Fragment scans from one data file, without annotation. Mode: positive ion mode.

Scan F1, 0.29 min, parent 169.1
169.1	999
152.1	712
151.1	249
80.5	20
169.1	13
86.1	10
123.1	9
91.9	9
120.0	8
148.2	8
76.1	7
169.2	7

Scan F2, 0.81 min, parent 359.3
341.3	999
321.9	356
169.5	164
201.4	104
193.6	72
188.2	47
89.7	46
100.3	44
139.6	43
226.1	42
302.9	42
92.2	41
177.1	41
144.6	40
203.0	39
205.8	39
149.9	38
108.3	36
102.7	35
97.0	33

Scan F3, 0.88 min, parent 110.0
89.5	999
98.5	202
83.0	195
78.0	70
69.0	64
89.5	29
110.0	26
89.0	19
106.0	15
80.5	12
98.1	10

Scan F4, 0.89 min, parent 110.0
89.5	999
110.0	481
83.0	271
110.1	159
98.5	142
80.5	77
110.0	67
78.0	64
69.0	59
110.1	54
69.5	36
94.4	33
54.0	33
101.3	33
59.3	32
104.4	29
105.5	28
53.3	28
86.1	28
73.0	28
60.3	27
65.6	27
84.4	27
83.2	27
71.7	27
51.0	26

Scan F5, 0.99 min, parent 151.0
110.0	999
89.1	227
133.1	182
151.0	49
80.5	49
66.0	48
128.0	43
151.1	40
110.0	40
81.5	29
82.0	19
80.4	18
107.8	17
67.3	17
141.1	17
68.6	16
88.1	16
56.3	16
63.0	16
96.9	15
62.6	15
63.0	15
66.7	15
95.0	15
99.2	14
97.4	13
57.7	13

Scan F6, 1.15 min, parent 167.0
126.0	999
85.0	364
167.0	128

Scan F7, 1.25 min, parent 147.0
147.0	999
106.0	674
130.1	299
124.0	105
80.5	43
129.1	38
126.5	31
86.1	30
105.5	18
83.2	17
138.6	17
134.0	17
126.0	16
102.3	16
128.0	16
107.7	15
54.5	14
52.5	14
92.3	14
86.7	13
130.7	13

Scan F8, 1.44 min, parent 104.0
63.0	999
83.5	561
83.0	430
72.0	173
92.0	142
83.5	122
80.5	110
71.5	72
76.5	63
86.1	62
61.0	49
60.6	48
69.1	46
61.6	41
87.0	38
79.8	37
69.7	36
71.8	36
75.3	36
59.3	35
61.0	34

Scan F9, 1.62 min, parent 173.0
132.0	999
173.1	380
173.0	147
150.0	32
169.5	29
80.5	18
131.9	13
86.1	12

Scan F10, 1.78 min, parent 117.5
97.0	999
117.5	936
106.0	329
80.5	192
76.5	156
90.5	91
62.0	74
90.7	74
106.6	73
63.7	73
93.9	72
73.7	69
52.8	67
65.0	67
50.9	66
109.9	66
74.3	65
112.0	63
57.4	62
84.6	62
61.0	60
73.6	60
92.1	59
71.7	59
55.6	57
60.8	54

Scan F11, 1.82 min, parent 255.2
209.2	999
255.2	353
153.1	107
191.1	105
169.5	81
201.4	63
80.5	61
255.1	52
193.6	35
214.0	28
139.6	27
61.0	27
92.7	25
101.1	24
86.1	23
149.1	23
65.0	22
144.3	21
73.9	21
192.8	21
232.2	21
70.7	21
73.7	20
67.3	20
127.0	20
173.8	20
145.6	20
65.2	19

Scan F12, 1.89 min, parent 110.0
89.5	999
83.0	222
98.5	206
78.0	71
69.0	67
110.0	40
89.5	27
98.1	23
106.0	20
89.0	18
103.1	16
89.0	15
82.0	10
81.5	10

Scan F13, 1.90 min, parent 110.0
89.5	999
110.0	966
83.0	238
98.5	181
110.1	180
78.0	104
80.5	93
69.0	48
89.5	42
71.8	34
76.8	33
96.1	32
81.8	30
85.0	29
73.4	28
52.3	27
53.6	25

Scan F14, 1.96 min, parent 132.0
132.0	999
88.0	196
104.0	123
80.5	56
90.5	37
114.1	37
111.0	23
86.0	22
55.7	20
57.7	19
101.9	19
131.9	19
96.2	18
104.6	18
73.0	18
56.3	18
115.1	18
53.6	17
83.2	16
73.0	16
51.5	16
64.5	15
73.5	15
52.5	15
72.6	14

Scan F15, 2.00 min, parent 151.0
110.0	999
89.1	240
133.1	155
80.5	41
128.0	36
66.0	33
151.1	29
86.1	27
81.5	26
151.0	25
82.0	24
102.9	23
81.3	22
72.2	21
81.4	20
98.1	20
74.1	19
116.8	18
135.2	18
83.7	18
80.4	18
60.1	17

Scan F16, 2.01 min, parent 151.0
110.0	999
151.0	446
151.1	287
89.1	224
80.5	63
151.1	58
66.0	54
128.0	34
86.1	34
89.5	28
70.7	27
101.5	26
63.3	26
98.5	26
89.0	25
109.4	25
128.7	24
52.7	24
83.4	22
62.6	22
56.9	21

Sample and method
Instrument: LTQ Orbitrap Discovery (Thermo Scientific)
Run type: standard
Project: MetaboLights MTBLS20 - GNPS Annotation of the human adult urinary metabolome and metabolite identification using ultra high performance liquid chromatography coupled to a LTQ-Orbitrap mass spectrometer
Repository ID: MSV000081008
